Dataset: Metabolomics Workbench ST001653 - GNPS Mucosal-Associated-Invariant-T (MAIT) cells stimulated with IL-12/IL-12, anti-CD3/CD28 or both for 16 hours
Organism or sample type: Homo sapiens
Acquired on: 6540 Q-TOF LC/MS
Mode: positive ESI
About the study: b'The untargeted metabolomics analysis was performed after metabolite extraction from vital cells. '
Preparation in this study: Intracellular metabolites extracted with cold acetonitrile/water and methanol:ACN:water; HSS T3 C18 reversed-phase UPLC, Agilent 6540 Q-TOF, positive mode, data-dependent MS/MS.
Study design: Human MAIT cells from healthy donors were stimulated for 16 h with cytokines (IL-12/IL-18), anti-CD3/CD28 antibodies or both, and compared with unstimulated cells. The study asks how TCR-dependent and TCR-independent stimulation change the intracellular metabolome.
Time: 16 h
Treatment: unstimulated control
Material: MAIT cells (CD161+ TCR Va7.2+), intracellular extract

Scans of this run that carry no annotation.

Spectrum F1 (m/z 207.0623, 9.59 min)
strong (>30%): 64.952 84.959 87.043 120.079 140.069 149.093 190.904
medium (5-30%): 105.070 123.077 150.090

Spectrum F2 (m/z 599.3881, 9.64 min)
strong (>30%): 599.389
medium (5-30%): 184.169 216.122 298.199
weak (<5%): 84.080 85.082 185.163 285.183 394.000 499.294

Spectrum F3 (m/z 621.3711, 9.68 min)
strong (>30%): 184.170 621.371
medium (5-30%): 298.200 320.174 324.963 324.986 467.347 531.227
weak (<5%): 559.810 617.078

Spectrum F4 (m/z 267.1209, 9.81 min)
strong (>30%): 123.042 179.102 209.078 211.094 212.096 267.119
medium (5-30%): 60.052 120.080 191.065 209.113

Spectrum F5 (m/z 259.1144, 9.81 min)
strong (>30%): 62.981 99.044 115.032 172.132 259.114
medium (5-30%): 101.022 102.090 109.066 123.079 152.891

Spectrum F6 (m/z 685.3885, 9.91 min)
strong (>30%): 202.107 203.110 285.178 653.942 667.023 685.386
medium (5-30%): 427.067 485.281 563.805 618.848

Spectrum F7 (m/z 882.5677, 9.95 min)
strong (>30%): 779.570 828.591 828.756 858.620 882.564
medium (5-30%): 126.055 184.168 199.069 760.944 861.028

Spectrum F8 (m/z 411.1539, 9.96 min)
strong (>30%): 189.043 233.069 365.144
medium (5-30%): 129.985 145.017 203.109 228.126 259.088 322.123 366.152

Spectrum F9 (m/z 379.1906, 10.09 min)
strong (>30%): 379.193
medium (5-30%): 189.005 189.043 202.105 220.045 233.072 277.096 335.137 344.818 347.167

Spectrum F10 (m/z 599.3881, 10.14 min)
strong (>30%): 599.390
medium (5-30%): 82.065 102.091 197.116 217.122 310.172 385.265 402.203 572.211
weak (<5%): 324.175

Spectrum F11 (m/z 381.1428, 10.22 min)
strong (>30%): 189.042 291.111 335.137
medium (5-30%): 145.017 233.069 247.086 277.096 292.114 336.141 381.147

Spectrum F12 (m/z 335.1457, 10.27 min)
strong (>30%): 80.949 84.083 157.017 189.045 201.046 233.068 243.985 247.084 273.098 335.142

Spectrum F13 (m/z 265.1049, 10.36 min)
strong (>30%): 123.043 127.992 165.894 180.877 189.863 191.069 209.077 219.068 249.195 265.108

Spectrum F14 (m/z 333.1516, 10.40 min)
strong (>30%): 333.151
medium (5-30%): 72.045 92.051 134.927 163.122 203.067 213.058 224.035 244.130 317.153

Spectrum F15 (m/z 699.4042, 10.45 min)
strong (>30%): 699.404
medium (5-30%): 139.121 216.123 284.181
weak (<5%): 202.105 285.187 298.197 397.081 500.303 653.425

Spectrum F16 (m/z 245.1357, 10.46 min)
strong (>30%): 123.078 153.036 206.076 209.874 210.869 245.135
medium (5-30%): 73.027 95.084 204.097 210.898

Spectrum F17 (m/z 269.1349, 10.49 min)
strong (>30%): 83.088 125.095 126.061 136.938 144.062 146.932 148.940 181.119 211.099 253.099

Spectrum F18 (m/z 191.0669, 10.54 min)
strong (>30%): 74.006 100.991 109.031 122.971 128.943 134.098 138.090 150.052 150.915 177.907

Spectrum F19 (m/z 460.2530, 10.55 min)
strong (>30%): 123.115 216.123 246.132 460.252
medium (5-30%): 89.057 102.090 160.067 217.123 247.139 393.206

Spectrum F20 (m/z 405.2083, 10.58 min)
strong (>30%): 347.167 405.209
medium (5-30%): 348.170 349.176
weak (<5%): 202.105 249.041 272.957 303.141 347.240 359.059

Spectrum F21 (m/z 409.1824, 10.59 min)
strong (>30%): 233.067 409.183
medium (5-30%): 101.058 183.148 189.041 189.072 277.095 353.203 365.146 392.166

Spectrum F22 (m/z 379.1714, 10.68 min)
strong (>30%): 84.082 92.096 143.094 176.995 250.149 379.167
medium (5-30%): 123.041 169.047 322.125 336.143

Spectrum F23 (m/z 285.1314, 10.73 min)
strong (>30%): 61.012 90.975 211.093
medium (5-30%): 83.010 98.989 196.002 196.091 214.916 243.083 269.259

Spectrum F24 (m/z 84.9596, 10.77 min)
strong (>30%): 61.496 63.912 70.554 71.714 71.887

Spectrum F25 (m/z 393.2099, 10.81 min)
strong (>30%): 393.209
medium (5-30%): 107.072 140.982 239.034 246.127 278.064 284.189 313.716 334.718 361.183

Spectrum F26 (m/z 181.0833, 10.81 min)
strong (>30%): 78.966 85.943 97.969
medium (5-30%): 96.939 97.938 100.109 100.931 123.078 128.035 144.993

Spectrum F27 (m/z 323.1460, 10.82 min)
strong (>30%): 97.063 123.114 273.038 323.146
medium (5-30%): 90.978 112.072 113.059 140.011 235.095 267.115

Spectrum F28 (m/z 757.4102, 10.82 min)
strong (>30%): 757.410
medium (5-30%): 90.977 123.118 260.111 298.206 299.204 418.027 505.911 703.648 718.977

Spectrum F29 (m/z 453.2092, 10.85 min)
strong (>30%): 453.210
weak (<5%): 180.958 189.043 190.047 233.070 257.220 277.088 321.838 365.149 374.189

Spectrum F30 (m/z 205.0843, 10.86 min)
strong (>30%): 62.982 91.053 124.074 136.982 147.896 182.985
medium (5-30%): 112.031 143.119 183.010 205.082

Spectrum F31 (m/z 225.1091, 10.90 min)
strong (>30%): 100.991 145.016 161.064 189.042
medium (5-30%): 108.010 110.043 117.038 139.053 146.019 182.067

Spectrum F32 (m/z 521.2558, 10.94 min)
strong (>30%): 521.255
weak (<5%): 80.948 136.075 138.007 255.053 407.182 432.432 437.235 440.710 475.182

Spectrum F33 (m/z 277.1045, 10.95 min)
strong (>30%): 71.012 115.074 148.113 189.008 189.042 202.123 206.045 217.046 229.865 262.031

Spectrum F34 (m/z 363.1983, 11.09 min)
strong (>30%): 363.198
medium (5-30%): 112.110 152.054 204.977 331.177
weak (<5%): 99.043 141.108 169.018 174.999 324.925

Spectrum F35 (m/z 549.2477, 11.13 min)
strong (>30%): 481.260
medium (5-30%): 311.070 482.260 503.245
weak (<5%): 415.193 458.208 477.955 483.268 494.742 504.248

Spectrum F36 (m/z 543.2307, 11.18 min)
strong (>30%): 497.224
medium (5-30%): 84.911 218.124 402.833 498.225
weak (<5%): 227.112 338.843 429.139 499.225 500.176

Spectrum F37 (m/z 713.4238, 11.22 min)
strong (>30%): 713.419
medium (5-30%): 82.064 110.093 123.115 166.160 216.123 499.296 500.300 538.322 577.001

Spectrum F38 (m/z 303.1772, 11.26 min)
strong (>30%): 303.177
medium (5-30%): 86.059 128.145 143.070 174.035
weak (<5%): 85.025 127.022 158.928 175.051 245.141

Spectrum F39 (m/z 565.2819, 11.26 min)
strong (>30%): 565.282
medium (5-30%): 519.211
weak (<5%): 123.115 231.067 232.051 346.246 363.033 486.143 488.663 511.842

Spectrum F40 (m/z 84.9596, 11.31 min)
strong (>30%): 61.927
medium (5-30%): 77.717

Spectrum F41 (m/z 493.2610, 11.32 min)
strong (>30%): 435.218 493.261
medium (5-30%): 436.222
weak (<5%): 135.043 227.128 288.917 365.083 386.993 387.035 437.220

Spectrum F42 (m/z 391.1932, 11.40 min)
strong (>30%): 391.193
weak (<5%): 99.043 184.170 205.016 217.072 305.152 309.117 319.171 335.135 357.118

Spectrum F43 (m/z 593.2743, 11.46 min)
strong (>30%): 525.286 526.292
medium (5-30%): 231.057 527.295 547.268 548.268
weak (<5%): 413.033 525.696 556.968 557.223

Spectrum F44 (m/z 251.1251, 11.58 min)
strong (>30%): 193.082 211.024 251.127
medium (5-30%): 84.043 132.083 147.076 157.047 166.124 193.940 207.095

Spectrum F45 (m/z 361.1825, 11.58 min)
strong (>30%): 361.182
medium (5-30%): 179.106 202.083 202.109 211.090 271.147 317.243
weak (<5%): 90.975 123.115 249.831

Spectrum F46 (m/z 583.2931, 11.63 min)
strong (>30%): 583.292
weak (<5%): 198.157 360.064 388.758 397.772 419.223 421.804 471.341 526.288 527.167

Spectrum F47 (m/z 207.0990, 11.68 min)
strong (>30%): 60.987 94.966 96.088 108.039 148.900 207.097
medium (5-30%): 128.945 148.086 153.097 182.129

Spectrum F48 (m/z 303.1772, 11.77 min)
strong (>30%): 303.177
medium (5-30%): 72.937 74.021 74.930 86.094 107.005 111.080 120.060 145.014 233.071

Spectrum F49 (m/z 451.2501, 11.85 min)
strong (>30%): 451.251
medium (5-30%): 123.116
weak (<5%): 175.120 182.087 250.967 252.109 258.170 337.088 412.061 433.190

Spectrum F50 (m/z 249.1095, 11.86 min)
strong (>30%): 74.932 117.977 124.994 135.118 143.128 166.091 194.079 207.981 232.168 249.109

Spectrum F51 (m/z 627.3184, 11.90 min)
strong (>30%): 627.318
medium (5-30%): 569.306
weak (<5%): 259.113 288.918 424.102 443.242 461.068 549.056 570.311 611.318

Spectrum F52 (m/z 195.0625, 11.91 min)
strong (>30%): 81.060 95.087 123.037 133.062 135.118
medium (5-30%): 92.965 111.869 123.084 139.825

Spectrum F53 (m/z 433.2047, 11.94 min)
strong (>30%): 433.204
weak (<5%): 107.059 215.143 223.067 224.108 302.189 345.148 345.175 375.195 415.226

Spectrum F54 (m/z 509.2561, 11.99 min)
strong (>30%): 509.256
weak (<5%): 123.010 159.065 160.037 166.088 237.071 251.122 301.008 443.794 446.791

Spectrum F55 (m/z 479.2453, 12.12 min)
strong (>30%): 479.245
weak (<5%): 86.059 156.075 253.133 327.183 354.253 371.798 435.218 435.244 436.292

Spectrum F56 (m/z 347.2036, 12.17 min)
strong (>30%): 347.204
weak (<5%): 69.032 177.097 205.082 217.075 228.044 246.878 259.083 275.108 292.188

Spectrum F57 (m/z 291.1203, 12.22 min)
strong (>30%): 291.118
medium (5-30%): 87.043 91.053 113.057 115.052 122.078 124.072 163.106 175.109 248.198

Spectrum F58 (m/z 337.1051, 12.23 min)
strong (>30%): 89.060
medium (5-30%): 67.015 90.063 133.085 141.022 156.952 177.111 240.147
weak (<5%): 195.097 205.087

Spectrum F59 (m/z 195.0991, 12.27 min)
strong (>30%): 81.033 81.960 109.103 124.964 178.120
medium (5-30%): 109.957 112.075 113.094 149.098 153.110

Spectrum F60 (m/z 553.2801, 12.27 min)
strong (>30%): 553.282
weak (<5%): 86.094 153.999 174.024 215.063 216.121 263.118 478.146 511.363 537.963

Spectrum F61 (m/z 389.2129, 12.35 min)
strong (>30%): 389.213
weak (<5%): 110.084 123.040 213.000 232.029 242.986 303.079 305.125 321.167 337.016

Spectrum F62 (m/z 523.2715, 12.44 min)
strong (>30%): 523.271
weak (<5%): 232.050 292.088 375.065 402.099 418.219 432.876 435.212 437.696 495.265

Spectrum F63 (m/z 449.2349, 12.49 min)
strong (>30%): 449.234
medium (5-30%): 203.968
weak (<5%): 103.037 141.087 197.139 251.121 329.092 393.006 433.262 446.244

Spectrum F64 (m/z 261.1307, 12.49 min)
strong (>30%): 95.047 160.042 261.128
medium (5-30%): 86.005 100.930 150.021 151.924 173.023 223.093 239.123

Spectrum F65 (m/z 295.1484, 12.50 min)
strong (>30%): 130.084 165.089 166.030 210.130 237.108 295.153
medium (5-30%): 124.005 248.962 259.096 277.105

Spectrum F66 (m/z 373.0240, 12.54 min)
strong (>30%): 253.131 373.023
medium (5-30%): 142.031 161.046 189.043 193.121 211.064 315.141 317.159 343.173

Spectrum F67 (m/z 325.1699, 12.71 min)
strong (>30%): 97.062 117.067 265.138 288.892 289.140 325.165
medium (5-30%): 123.043 154.090 197.075 269.129

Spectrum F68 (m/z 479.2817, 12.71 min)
strong (>30%): 479.281
weak (<5%): 98.096 148.059 208.089 312.292 313.040 321.116 451.984 461.301 463.222

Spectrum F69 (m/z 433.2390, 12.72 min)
strong (>30%): 433.239
weak (<5%): 87.043 88.046 198.985 245.147 246.059 250.151 392.691 417.222 418.213

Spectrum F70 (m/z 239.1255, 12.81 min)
strong (>30%): 72.937 81.032 85.064 111.029 113.990 121.102 141.019 168.078
medium (5-30%): 183.874 184.047

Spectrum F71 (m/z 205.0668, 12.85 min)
strong (>30%): 62.060 84.961 97.938 105.067 131.075 156.948 160.072
medium (5-30%): 62.082 160.049 160.098

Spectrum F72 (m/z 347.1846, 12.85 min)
strong (>30%): 81.069 136.061 146.098 192.136 213.078 218.843 220.095 266.219 289.105 330.135

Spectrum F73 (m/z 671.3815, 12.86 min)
strong (>30%): 671.383
medium (5-30%): 330.097 513.104
weak (<5%): 229.063 448.094 530.098 541.841 643.941 653.890 654.588

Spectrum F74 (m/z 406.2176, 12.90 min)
strong (>30%): 406.217
weak (<5%): 85.979 96.921 123.114 205.078 238.188 318.145 330.845 347.810 391.314

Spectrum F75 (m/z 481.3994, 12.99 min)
strong (>30%): 140.143 481.399
medium (5-30%): 141.145 177.110 342.265
weak (<5%): 123.121 229.092 243.850 266.222 463.186

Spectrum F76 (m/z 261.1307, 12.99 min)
strong (>30%): 115.075 261.131
medium (5-30%): 69.071 142.932 147.942 156.077 160.120 178.030 188.913 195.882

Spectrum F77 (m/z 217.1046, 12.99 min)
strong (>30%): 87.000 93.070 136.931 141.011 146.068 150.983 173.079 183.045 187.048 217.102

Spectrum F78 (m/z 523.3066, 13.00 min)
strong (>30%): 523.307
weak (<5%): 99.043 124.071 260.120 278.089 342.094 383.155 417.251 435.189 508.955

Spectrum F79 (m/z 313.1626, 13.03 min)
strong (>30%): 71.046 73.064 87.042 89.061 99.043 107.067 139.074 163.075 194.084 313.163

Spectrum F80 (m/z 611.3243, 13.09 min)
strong (>30%): 611.326
medium (5-30%): 225.966 244.114 300.127 350.389 519.086
weak (<5%): 183.110 411.110 444.248 569.737

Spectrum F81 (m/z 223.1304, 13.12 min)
strong (>30%): 97.946 98.982 112.073 121.064 128.983 138.963 141.935 149.021 150.981 159.030

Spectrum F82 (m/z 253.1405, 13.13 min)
strong (>30%): 82.998 90.975 95.049 117.101 135.114 154.124 175.112 186.149 195.095 253.139

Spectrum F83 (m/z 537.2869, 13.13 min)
strong (>30%): 537.287
medium (5-30%): 216.924 305.151 343.999
weak (<5%): 176.051 216.124 345.058 346.903 412.714 479.277

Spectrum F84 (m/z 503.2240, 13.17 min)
strong (>30%): 77.016 235.078 447.160
medium (5-30%): 146.060 237.094 399.226 448.163 449.159 503.224
weak (<5%): 123.040

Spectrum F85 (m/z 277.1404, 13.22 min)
strong (>30%): 80.947 95.047 106.065 112.073 151.033 200.934 221.114 235.125 255.051 260.199

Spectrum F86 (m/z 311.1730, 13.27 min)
strong (>30%): 101.058 120.056 123.040 133.982 159.045 176.119 181.081 253.141 277.109 311.170

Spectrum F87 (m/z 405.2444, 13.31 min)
strong (>30%): 405.246
medium (5-30%): 344.227 346.160 373.178
weak (<5%): 158.152 163.079 245.109 272.134 314.836 349.159

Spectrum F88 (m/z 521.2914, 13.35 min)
strong (>30%): 521.292
medium (5-30%): 87.044 351.136 489.219
weak (<5%): 131.068 142.157 237.123 452.924 492.146 504.301

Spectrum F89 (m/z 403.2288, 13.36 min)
strong (>30%): 403.228
medium (5-30%): 73.028 93.056 115.032 124.119 147.093 182.024 214.918 303.139 347.205

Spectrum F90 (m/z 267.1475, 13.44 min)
strong (>30%): 67.016 69.035 124.082 145.100 150.984 171.993 179.106 193.086 197.092 251.208

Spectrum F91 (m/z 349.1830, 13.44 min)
strong (>30%): 90.977 107.047 137.057 163.069 223.063 235.094 257.151 293.108 293.132 334.206

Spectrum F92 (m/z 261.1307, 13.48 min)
strong (>30%): 88.075 261.131
medium (5-30%): 84.957 123.124 147.099 152.061 171.111 172.858 227.946 230.886

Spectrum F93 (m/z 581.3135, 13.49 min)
strong (>30%): 581.314
medium (5-30%): 176.990 178.073 540.771
weak (<5%): 419.880 451.777 460.917 537.247 552.253 563.380

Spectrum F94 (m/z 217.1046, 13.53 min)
strong (>30%): 71.049 101.057 105.071 136.119 159.098
medium (5-30%): 147.172 174.073 175.137 190.128 217.102

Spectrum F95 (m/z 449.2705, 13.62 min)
strong (>30%): 449.271
medium (5-30%): 124.080
weak (<5%): 133.086 162.091 189.043 192.136 289.077 347.134 375.877 422.160

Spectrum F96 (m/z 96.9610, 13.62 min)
strong (>30%): 71.952 79.566
medium (5-30%): 71.975 71.987

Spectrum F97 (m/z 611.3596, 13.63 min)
strong (>30%): 611.359
medium (5-30%): 459.730 480.258
weak (<5%): 266.868 437.105 450.731 458.736 546.130 565.246 579.897

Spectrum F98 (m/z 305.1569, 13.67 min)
strong (>30%): 96.082 305.160
medium (5-30%): 188.980 201.089 213.103 248.145 255.022 259.128 262.966 302.193

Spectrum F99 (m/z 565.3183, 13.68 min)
strong (>30%): 565.318
medium (5-30%): 288.034 544.259
weak (<5%): 105.068 183.065 270.141 437.263 478.309 484.224 500.512

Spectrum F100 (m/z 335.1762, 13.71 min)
strong (>30%): 96.919 125.021 217.118 277.139
medium (5-30%): 84.961 109.099 113.022 246.053 261.052 305.127

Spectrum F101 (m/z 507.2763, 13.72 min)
strong (>30%): 507.278
medium (5-30%): 239.122 347.098 374.253 399.225 475.322 493.265
weak (<5%): 300.125 396.116 425.244

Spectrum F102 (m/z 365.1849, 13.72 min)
strong (>30%): 125.097 151.006 157.118 179.145 195.064 201.141 228.132 238.136 309.168 321.118

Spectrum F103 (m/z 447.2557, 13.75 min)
strong (>30%): 447.255
medium (5-30%): 80.946 123.078 223.109 263.026 335.057 350.337 371.797 389.154 403.944

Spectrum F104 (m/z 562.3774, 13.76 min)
strong (>30%): 89.060 103.073 133.085 147.099 159.100 177.110 253.126
medium (5-30%): 128.113 216.919 232.161

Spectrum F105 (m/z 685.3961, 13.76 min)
strong (>30%): 685.398
medium (5-30%): 340.072 542.310 548.551 557.996 558.829 572.777 616.706 655.340 656.575

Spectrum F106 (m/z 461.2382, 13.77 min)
strong (>30%): 461.234
medium (5-30%): 69.070 87.042 213.110 271.150 280.236 402.974 403.166 444.099 455.818

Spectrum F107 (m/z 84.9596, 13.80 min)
strong (>30%): 67.452
weak (<5%): 67.499

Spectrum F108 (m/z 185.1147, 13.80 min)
strong (>30%): 60.938 69.070 74.094 96.960 98.961 100.956 114.923 114.973 128.018 130.157

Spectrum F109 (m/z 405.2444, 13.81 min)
strong (>30%): 405.246
medium (5-30%): 67.016 171.150 173.079 219.009 219.069 220.931 277.208 278.834 377.226

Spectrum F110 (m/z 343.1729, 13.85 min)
strong (>30%): 343.173
medium (5-30%): 89.058 99.057 133.084 139.075 239.084 248.031 257.097 311.197 328.201

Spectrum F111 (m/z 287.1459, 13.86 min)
strong (>30%): 62.058 90.976 195.139 287.145
medium (5-30%): 87.045 135.067 162.951 166.006 239.076 250.053

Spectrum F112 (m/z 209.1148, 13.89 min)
strong (>30%): 83.087 109.062 128.943 128.987 135.114 137.082 138.962 140.104 182.004
medium (5-30%): 152.104

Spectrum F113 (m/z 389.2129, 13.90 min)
strong (>30%): 389.214
medium (5-30%): 164.044 217.133 220.131 222.107 273.132 316.970 323.147 331.172 354.957

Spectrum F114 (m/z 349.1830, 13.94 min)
strong (>30%): 107.085 235.092 349.182
medium (5-30%): 81.067 82.943 109.075 113.062 139.073 181.047 207.064

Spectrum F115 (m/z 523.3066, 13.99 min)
strong (>30%): 523.307
medium (5-30%): 423.201 423.954
weak (<5%): 218.081 366.146 409.189 414.223 425.710 494.770 507.319

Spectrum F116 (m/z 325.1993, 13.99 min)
strong (>30%): 72.081 125.093 137.071 189.129 195.888 233.165 251.162 288.895 295.150 325.197

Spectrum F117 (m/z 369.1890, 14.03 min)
strong (>30%): 117.033 147.113 151.071 181.083 189.045 237.109 250.170 251.128 283.194 290.138

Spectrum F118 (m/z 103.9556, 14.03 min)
strong (>30%): 62.982 66.044 79.042 97.967
weak (<5%): 65.067 66.067 79.079 98.037
